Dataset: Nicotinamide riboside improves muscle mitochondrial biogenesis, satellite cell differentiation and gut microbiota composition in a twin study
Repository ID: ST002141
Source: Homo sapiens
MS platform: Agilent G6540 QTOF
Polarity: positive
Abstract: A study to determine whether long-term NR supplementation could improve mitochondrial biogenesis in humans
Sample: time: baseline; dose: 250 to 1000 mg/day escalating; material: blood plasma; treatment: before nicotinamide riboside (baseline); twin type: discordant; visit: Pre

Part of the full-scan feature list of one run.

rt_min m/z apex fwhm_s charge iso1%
11.84 223.988 5.8e2 4 - -
11.84 182.135 4.0e2 6 - -
11.86 214.183 6.3e2 10 - -
11.86 547.399 5.4e2 7 - -
11.86 133.077 4.9e2 11 - -
11.86 152.100 4.2e2 6 - -
11.86 74.096 3.7e2 4 - -
11.87 496.340 7.8e2 22 - -
11.87 164.143 7.4e2 9 - -
11.87 235.133 6.2e2 10 - -
11.87 199.178 5.7e2 6 - -
11.87 256.173 5.3e2 10 - -
11.87 350.289 4.8e2 4 - -
11.87 121.089 4.2e2 10 - -
11.88 226.181 1.7e3 6 - -
11.88 213.142 9.3e2 21 - -
11.88 365.345 6.9e2 27 - -
11.88 334.306 5.7e2 21 - -
11.88 288.252 4.2e2 12 - -
11.88 218.078 4.1e2 4 - -
11.88 388.256 3.7e2 6 - -
11.89 252.124 4.3e2 5 - -
11.89 298.045 4.0e2 13 - -
11.90 322.288 8.6e2 7 - -
11.90 676.680 4.6e2 29 - -
11.91 378.325 9.0e2 19 - -
11.91 311.184 6.2e2 6 - -
11.91 394.315 5.0e2 11 - -
11.91 379.326 3.8e2 5 - -
11.92 585.477 7.7e2 15 - -
11.92 406.202 5.0e2 18 - -
11.93 354.337 8.2e2 8 - -
11.93 251.155 6.8e2 9 - -
11.93 396.351 5.0e2 12 - -
11.93 133.085 4.5e2 4 - -
11.93 383.399 4.5e2 29 - -
11.94 462.321 6.3e2 29 - -
11.94 208.171 5.5e2 7 - -
11.94 149.023 5.2e2 15 - -
11.94 163.130 4.4e2 12 - -
11.94 341.128 3.8e2 12 - -
11.95 199.129 1.2e3 17 - -
11.95 369.347 7.6e2 7 - -
11.95 114.065 6.6e2 5 - -
11.95 243.208 6.1e2 4 - -
11.95 283.281 6.1e2 15 - -
11.95 169.134 5.3e2 6 - -
11.95 272.221 4.8e2 10 - -
11.96 172.169 8.3e2 4 - -
11.96 294.250 4.6e2 8 - -
11.96 746.560 4.3e2 16 - -
11.97 528.430 6.2e2 10 - -
11.97 107.070 4.8e2 16 - -
11.97 226.123 4.6e2 19 - -
11.97 372.344 4.2e2 4 - -
11.97 367.375 3.8e2 7 - -
11.98 243.207 9.0e2 20 - -
11.98 408.333 7.1e2 10 - -
11.98 312.157 6.6e2 21 - -
11.98 126.110 6.1e2 22 - -
11.98 240.198 4.9e2 6 - -
11.98 252.208 4.4e2 9 - -
11.99 209.165 6.8e2 10 - -
11.99 178.121 5.7e2 6 - -
11.99 208.168 5.0e2 7 - -
11.99 131.081 4.9e2 21 - -
12.00 225.122 4.4e2 8 - -
12.00 147.092 4.2e2 6 - -
12.01 272.259 7.3e2 21 - -
12.01 289.293 6.8e2 14 - -
12.01 170.153 5.2e2 5 - -
12.01 256.175 4.5e2 4 - -
12.01 392.291 4.3e2 11 - -
12.02 193.142 9.3e2 14 - -
12.02 334.306 7.6e2 30 - -
12.02 197.127 4.3e2 10 - -
12.03 199.179 5.5e2 4 - -
12.03 484.396 4.9e2 6 - -
12.03 508.543 4.7e2 32 - -
12.03 279.095 3.7e2 6 - -
12.04 114.064 9.2e2 7 - -
12.04 337.325 7.5e2 25 - -
12.04 352.318 7.3e2 7 - -
12.04 498.401 5.7e2 19 - -
12.04 182.136 4.9e2 12 - -
12.05 672.526 6.7e2 16 - -
12.05 300.202 6.1e2 12 - -
12.05 341.359 5.0e2 2 - -
12.06 316.323 8.5e2 4 - -
12.06 89.060 5.3e2 15 - -
12.06 211.167 4.4e2 10 - -
12.07 243.134 8.8e2 6 - -
12.07 138.102 5.9e2 31 - -
12.07 150.075 5.1e2 20 - -
12.07 300.289 4.5e2 9 - -
12.07 124.039 4.3e2 14 - -
12.08 208.131 3.9e2 6 - -
12.08 364.141 3.8e2 23 - -
12.08 256.227 3.8e2 14 - -
12.09 209.160 7.7e2 7 - -
12.09 372.346 6.4e2 7 - -
12.09 426.368 4.2e2 8 - -
12.09 172.133 4.2e2 4 - -
12.10 244.265 6.2e2 12 - -
12.10 228.230 5.9e2 6 - -
12.10 111.092 5.0e2 9 - -
12.10 152.119 4.1e2 6 - -
12.10 510.403 4.1e2 6 - -
12.11 337.330 7.3e2 10 - -
12.11 312.158 6.8e2 10 - -
12.11 429.339 6.4e2 31 - -
12.11 172.170 5.9e2 12 - -
12.11 452.355 4.4e2 7 - -
12.12 242.219 6.1e2 10 - -
12.12 280.239 5.6e2 15 - -
12.12 210.162 3.7e2 4 - -
12.13 200.201 4.7e2 22 - -
12.13 196.130 4.6e2 4 - -
12.13 542.434 4.1e2 13 - -
12.13 211.142 4.1e2 12 - -
12.14 123.055 5.5e2 10 - -
12.14 251.151 5.3e2 5 - -
12.14 732.543 4.6e2 14 - -
12.15 172.098 5.8e2 16 - -
12.15 354.336 5.6e2 5 - -
12.15 230.177 5.4e2 9 - -
12.15 208.168 5.3e2 12 - -
12.15 300.205 5.0e2 9 - -
12.15 147.055 4.5e2 25 - -
12.16 185.164 5.7e2 15 - -
12.16 454.379 5.4e2 6 - -
12.16 133.081 4.5e2 3 - -
12.16 223.988 4.3e2 12 - -
12.16 298.245 4.2e2 3 - -
12.16 208.134 4.0e2 12 - -
12.17 344.227 4.4e2 4 - -
12.17 272.257 4.3e2 14 - -
12.18 152.117 7.2e2 6 - -
12.18 325.204 5.6e2 6 - -
12.19 251.182 4.6e2 6 - -
12.19 437.367 3.7e2 5 - -
12.20 202.180 4.6e2 3 - -
12.20 318.026 3.7e2 10 - -
12.21 351.330 1.0e3 13 - -
12.21 279.158 7.0e2 11 - -
12.21 156.138 4.6e2 15 - -
12.21 121.090 4.4e2 4 - -
12.21 167.153 4.2e2 15 - -
12.21 394.168 4.0e2 4 - -
12.22 214.181 7.9e2 18 - -
12.22 74.096 4.4e2 18 - -
12.22 297.242 4.1e2 6 - -
12.22 310.201 4.0e2 9 - -
12.23 440.383 6.8e2 5 - -
12.23 280.237 6.8e2 7 - -
12.23 716.550 4.1e2 24 - -
12.24 316.321 8.2e2 14 - -
12.24 351.329 8.2e2 10 - -
12.24 251.156 7.1e2 13 - -
12.24 197.127 5.3e2 10 - -
12.24 167.117 4.7e2 17 - -
12.24 703.539 4.4e2 15 - -
12.24 112.039 4.1e2 11 - -
12.24 309.226 4.1e2 11 - -
12.25 547.400 5.7e2 30 - -
12.25 256.225 4.3e2 6 - -
12.26 454.373 6.2e2 5 - -
12.26 319.284 4.5e2 13 - -
12.26 223.986 4.4e2 7 - -
12.26 508.546 4.0e2 16 - -
12.26 172.133 3.9e2 10 - -
12.27 422.348 6.3e2 7 - -
12.27 711.207 4.3e2 7 - -
12.27 356.316 3.7e2 12 - -
12.28 159.157 1.2e3 20 - -
12.28 133.076 8.0e2 7 - -
12.28 520.338 4.6e2 29 - -
12.28 267.231 4.0e2 4 - -
12.29 256.175 6.5e2 11 - -
12.29 288.253 6.1e2 10 - -
12.29 209.163 5.3e2 10 - -
12.29 732.549 5.3e2 9 - -
12.29 123.055 3.9e2 6 - -
12.29 143.154 3.7e2 9 - -
12.30 193.144 5.8e2 4 - -
12.30 182.137 5.5e2 6 - -
12.30 128.107 5.3e2 11 - -
12.30 166.123 4.2e2 10 - -
12.31 243.207 7.4e2 11 - -
12.31 396.352 5.5e2 8 - -
12.31 306.276 4.0e2 4 - -
12.31 337.142 3.9e2 10 - -
12.32 176.143 1.1e3 4 - -
12.32 90.935 9.3e2 16 - -
12.32 300.223 5.3e2 3 - -
12.32 169.133 4.9e2 18 - -
12.32 528.427 4.5e2 9 - -
12.32 272.230 4.5e2 6 - -
12.33 283.177 5.1e2 8 - -
12.34 145.076 4.7e2 7 - -
